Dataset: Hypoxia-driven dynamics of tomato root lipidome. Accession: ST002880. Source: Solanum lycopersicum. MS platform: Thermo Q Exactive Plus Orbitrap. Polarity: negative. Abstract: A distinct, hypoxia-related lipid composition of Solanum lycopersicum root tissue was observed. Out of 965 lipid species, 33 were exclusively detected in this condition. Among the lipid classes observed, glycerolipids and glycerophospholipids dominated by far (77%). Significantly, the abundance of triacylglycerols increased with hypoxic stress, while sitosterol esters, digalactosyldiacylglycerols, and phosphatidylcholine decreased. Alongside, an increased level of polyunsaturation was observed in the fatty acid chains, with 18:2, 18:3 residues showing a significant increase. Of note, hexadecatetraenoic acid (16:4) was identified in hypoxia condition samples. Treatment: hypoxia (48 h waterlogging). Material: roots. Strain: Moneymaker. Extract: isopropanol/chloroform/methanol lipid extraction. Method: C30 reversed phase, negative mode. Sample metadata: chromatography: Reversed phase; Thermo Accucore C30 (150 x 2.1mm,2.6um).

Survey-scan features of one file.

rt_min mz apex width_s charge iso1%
0.88 196.025 1.0e6 11 - -
0.88 358.083 9.1e5 11 1 12
0.88 491.141 8.2e5 13 1 28
0.88 170.943 7.8e5 6 1 9
0.88 205.035 7.7e5 10 - -
0.88 191.019 7.2e5 10 - -
0.88 403.140 7.0e5 13 1 20
0.88 238.931 7.0e5 6 - -
0.88 268.060 6.8e5 13 1 16
0.88 363.130 6.8e5 13 1 19
0.88 213.015 6.4e5 11 - -
0.88 391.080 6.4e5 8 1 21
0.88 240.028 6.0e5 8 - -
0.88 261.134 5.9e5 13 1 16
0.88 131.034 5.8e5 13 - -
0.88 196.946 5.8e5 10 - -
0.88 264.935 5.3e5 8 - -
0.88 328.119 5.2e5 11 - -
0.88 358.130 5.0e5 13 1 18
0.88 325.093 5.0e5 10 1 16
0.91 342.088 2.9e6 13 1 13
0.91 332.059 1.7e6 8 1 12
0.91 134.046 5.3e5 13 - -
0.97 128.958 4.5e6 13 1 3
0.99 281.046 5.7e6 14 1 18
0.99 137.023 5.4e6 8 1 9
0.99 187.097 3.1e6 8 1 10
0.99 173.081 1.7e6 13 1 8
0.99 228.160 1.1e6 8 1 13
0.99 237.077 1.0e6 8 1 14
0.99 278.088 6.8e5 13 - -
0.99 249.062 6.6e5 13 - -
0.99 479.214 6.3e5 8 1 22
0.99 151.039 6.1e5 10 - -
0.99 214.144 5.5e5 11 - -
1.02 121.028 1.6e7 8 1 7
1.02 315.128 6.2e6 10 1 15
1.02 185.081 3.7e6 8 1 10
1.02 241.087 3.1e6 8 1 17
1.02 481.229 2.4e6 8 1 24
1.02 329.234 2.2e6 10 1 18
1.02 145.086 2.1e6 8 1 9
1.02 211.097 1.5e6 6 1 11
1.02 242.176 1.2e6 6 - -
1.02 327.218 1.1e6 10 1 17
1.02 144.044 1.1e6 6 - -
1.02 219.175 1.1e6 8 1 16
1.02 215.128 9.8e5 8 1 14
1.02 227.092 8.7e5 14 1 13
1.02 201.113 8.5e5 10 1 11
1.02 131.070 7.9e5 6 - -
1.02 255.124 7.6e5 8 - -
1.02 171.102 7.1e5 10 - -
1.02 227.129 6.5e5 11 - -
1.02 235.170 5.8e5 8 - -
1.02 307.155 5.6e5 8 - -
1.02 325.202 5.6e5 13 1 26
1.02 269.140 5.5e5 11 - -
1.02 213.113 5.4e5 10 - -
1.02 199.097 5.3e5 10 - -
1.04 221.082 3.7e6 8 1 12
1.04 347.060 1.8e6 10 1 13
1.04 280.062 1.2e6 10 1 16
1.04 138.019 1.1e6 8 - -
1.04 159.102 1.1e6 11 - -
1.04 483.245 1.0e6 8 1 23
1.04 169.086 1.0e6 10 1 9
1.07 173.117 1.4e6 10 - -
1.07 115.075 7.9e5 13 - -
1.07 317.161 5.6e5 11 1 16
1.07 241.144 4.9e5 14 - -
1.10 239.071 1.6e6 8 1 15
1.10 253.145 1.2e6 13 1 14
1.13 407.169 3.4e6 10 1 23
1.13 193.086 1.4e6 8 1 12
1.13 223.134 1.0e6 8 1 15
1.15 293.176 5.0e7 6 1 18
1.15 267.160 8.4e6 10 1 17
1.15 559.331 5.6e6 5 1 30
1.15 141.091 4.8e6 8 1 8
1.15 339.181 2.8e6 6 1 19
1.15 587.359 2.1e6 6 1 39
1.15 331.176 2.0e6 8 1 18
1.15 236.105 1.8e6 6 1 13
1.15 187.133 1.3e6 11 1 11
1.15 309.171 1.3e6 8 1 18
1.15 221.154 1.1e6 6 1 15
1.15 453.159 1.0e6 8 1 27
1.15 209.118 9.2e5 6 1 11
1.15 387.287 8.7e5 6 - -
1.15 681.298 7.3e5 10 1 35
1.15 220.146 6.5e5 8 - -
1.15 438.099 6.0e5 11 1 32
1.18 265.148 9.9e7 6 1 12
1.18 118.903 1.0e7 6 1 1
1.18 116.906 1.0e7 8 - -
1.18 179.107 7.6e6 10 1 11
1.18 277.184 5.2e6 6 1 14
1.18 197.807 5.0e6 5 - -
1.18 195.810 3.8e6 5 - -
1.18 239.129 3.7e6 6 1 13
1.18 199.804 2.5e6 5 - -
1.18 251.165 1.3e6 11 1 18
1.18 311.223 1.3e6 8 1 21
1.18 329.161 1.2e6 8 1 20
1.18 313.166 1.0e6 10 1 19
1.18 297.153 9.9e5 6 - -
1.18 309.207 8.3e5 11 1 18
1.21 134.893 2.9e6 10 - -
1.21 136.890 9.7e5 10 - -
1.21 163.839 6.3e5 8 - -
1.21 225.113 6.2e5 8 - -
1.21 165.836 5.8e5 6 - -
1.21 319.817 5.7e5 6 - -
1.21 321.814 5.1e5 6 - -
1.23 301.166 8.8e5 10 1 17
1.26 440.193 2.9e6 6 1 26
1.26 508.180 2.6e6 10 1 26
1.26 394.187 1.1e6 10 1 27
1.26 554.170 7.0e5 8 1 39
1.26 430.164 5.7e5 6 1 29
1.44 302.046 6.8e5 15 1 14
1.44 303.899 6.1e5 27 - -
1.46 257.049 5.2e5 17 1 7
1.49 100.932 3.5e6 31 - -
1.52 212.910 5.8e5 25 - -
1.54 174.955 7.8e5 110 - -
1.64 293.179 1.3e7 7 1 15
1.70 115.919 2.1e7 295 1 0
1.70 116.927 1.0e7 292 - -
1.70 100.932 3.8e6 12 - -
1.70 159.975 1.9e6 26 - -
1.70 291.200 1.2e6 23 1 18
1.70 113.925 1.0e6 34 - -
1.70 156.980 8.5e5 26 1 4
1.70 133.922 7.1e5 26 - -
1.70 233.154 6.6e5 24 1 17
1.70 311.169 5.8e5 35 1 23
1.70 131.914 5.1e5 33 - -
1.70 101.932 5.0e5 110 - -
1.73 114.933 5.0e5 35 - -
1.76 158.974 1.7e7 26 1 3
1.76 193.926 3.5e6 403 - -
1.76 149.936 8.9e5 199 - -
1.76 133.922 7.6e5 4 - -
1.76 117.935 6.5e5 72 - -
1.76 100.925 5.5e5 14 1 8
1.83 133.922 6.8e5 8 - -
1.84 144.922 1.8e7 39 1 1
1.84 112.984 1.3e7 118 - -
1.84 145.922 2.0e6 292 - -
1.84 142.928 9.7e5 278 - -
1.84 131.914 4.9e5 105 - -
1.91 144.922 1.7e7 14 - -
1.91 100.932 3.2e6 3 - -
1.91 113.925 7.9e5 4 - -
2.03 100.932 3.0e6 6 - -
2.03 564.331 1.2e6 26 1 30
2.03 145.930 9.0e5 220 1 3
2.03 199.850 6.2e5 177 - -
2.04 303.899 8.9e5 176 1 23
2.04 113.925 6.6e5 7 - -
2.04 305.216 5.8e5 15 1 21
2.04 133.922 5.0e5 12 - -
2.08 476.278 1.5e6 20 1 25
2.09 100.932 2.8e6 5 - -
2.15 144.922 1.7e7 32 - -
2.15 189.920 2.7e6 216 - -
2.16 100.932 2.9e6 4 - -
2.17 113.925 6.8e5 7 - -
2.22 133.922 5.4e5 11 - -
2.32 100.932 2.9e6 7 - -
2.53 100.932 2.6e6 3 - -
2.57 100.932 2.7e6 3 - -
2.65 113.925 7.1e5 17 - -
2.65 133.922 5.4e5 10 - -
2.69 173.925 7.5e5 61 - -
2.71 100.932 2.8e6 12 - -
2.71 540.331 1.4e6 25 1 28
2.75 144.922 1.5e7 12 - -
2.82 100.932 2.8e6 6 - -
2.83 452.278 1.3e6 23 1 24
2.93 573.390 1.7e6 28 1 29
2.96 133.922 5.1e5 4 - -
2.97 144.922 1.5e7 30 - -
2.97 100.932 2.8e6 6 - -
2.97 192.928 2.0e6 421 - -
2.97 194.924 8.8e5 370 - -
2.97 173.925 6.8e5 57 - -
2.99 113.925 7.2e5 20 - -
2.99 117.935 5.4e5 46 - -
3.05 485.338 3.0e6 24 1 25
3.16 321.211 8.8e5 11 1 17
3.25 265.181 5.9e5 17 1 18
3.26 219.175 1.2e7 17 1 15
3.31 133.922 5.0e5 6 - -
3.34 134.893 5.7e5 148 - -
3.35 100.932 2.7e6 8 - -
3.35 118.923 6.8e5 136 - -
3.43 113.925 6.3e5 10 - -
